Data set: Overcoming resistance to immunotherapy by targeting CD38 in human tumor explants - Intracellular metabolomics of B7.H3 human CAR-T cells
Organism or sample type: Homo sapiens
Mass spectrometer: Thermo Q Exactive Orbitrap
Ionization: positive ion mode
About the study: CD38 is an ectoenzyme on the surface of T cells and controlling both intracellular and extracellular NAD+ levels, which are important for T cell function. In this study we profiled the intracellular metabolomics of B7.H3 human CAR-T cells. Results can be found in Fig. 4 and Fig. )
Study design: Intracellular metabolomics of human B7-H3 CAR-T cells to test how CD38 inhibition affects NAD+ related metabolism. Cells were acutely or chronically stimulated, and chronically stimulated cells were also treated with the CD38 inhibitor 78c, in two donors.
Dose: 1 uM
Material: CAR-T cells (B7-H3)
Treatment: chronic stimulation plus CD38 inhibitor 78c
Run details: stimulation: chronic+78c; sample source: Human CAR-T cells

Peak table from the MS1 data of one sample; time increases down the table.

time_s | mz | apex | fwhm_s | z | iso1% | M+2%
514 | 338.342 | 4.8e5 | 21 | - | - | -
514 | 289.055 | 4.4e5 | 23 | - | - | -
514 | 110.024 | 2.5e5 | 25 | - | - | -
514 | 257.049 | 2.3e5 | 12 | - | - | -
516 | 147.040 | 8.5e5 | 8 | - | - | -
516 | 243.048 | 6.7e5 | 10 | - | - | -
516 | 303.069 | 6.5e5 | 12 | - | - | -
516 | 164.056 | 4.7e5 | 22 | - | - | -
516 | 140.034 | 3.2e5 | 13 | - | - | -
516 | 201.040 | 2.4e5 | 12 | - | - | -
517 | 191.067 | 1.3e6 | 30 | - | - | -
517 | 341.059 | 7.1e5 | 10 | - | - | -
517 | 214.032 | 6.3e5 | 22 | - | - | -
517 | 130.050 | 3.8e5 | 33 | - | - | -
517 | 221.066 | 3.6e5 | 16 | - | - | -
517 | 235.030 | 2.6e5 | 18 | - | - | -
518 | 203.056 | 1.7e6 | 16 | - | - | -
518 | 236.014 | 1.7e6 | 18 | 1 | 7 | -
518 | 143.034 | 1.0e6 | 15 | - | - | -
518 | 263.087 | 8.9e5 | 18 | - | - | -
518 | 306.082 | 7.1e5 | 10 | - | - | -
518 | 189.985 | 6.5e5 | 12 | - | - | -
518 | 338.099 | 3.3e5 | 37 | - | - | -
518 | 449.039 | 3.2e5 | 14 | - | - | -
518 | 364.017 | 3.0e5 | 13 | - | - | -
518 | 251.988 | 3.0e5 | 16 | - | - | -
518 | 298.113 | 2.4e5 | 14 | - | - | -
518 | 323.071 | 2.4e5 | 10 | - | - | -
519 | 129.018 | 4.6e5 | 10 | - | - | -
520 | 156.029 | 1.9e6 | 17 | - | - | -
520 | 147.029 | 1.5e6 | 10 | - | - | -
520 | 714.065 | 9.0e5 | 14 | - | - | -
520 | 238.092 | 8.3e5 | 14 | - | - | -
520 | 718.058 | 4.5e5 | 13 | - | - | -
520 | 236.077 | 3.8e5 | 20 | - | - | -
520 | 209.077 | 3.4e5 | 20 | - | - | -
520 | 212.056 | 2.8e5 | 13 | - | - | -
520 | 391.028 | 2.4e5 | 12 | - | - | -
520 | 445.055 | 2.3e5 | 10 | - | - | -
521 | 448.051 | 2.1e6 | 14 | - | - | -
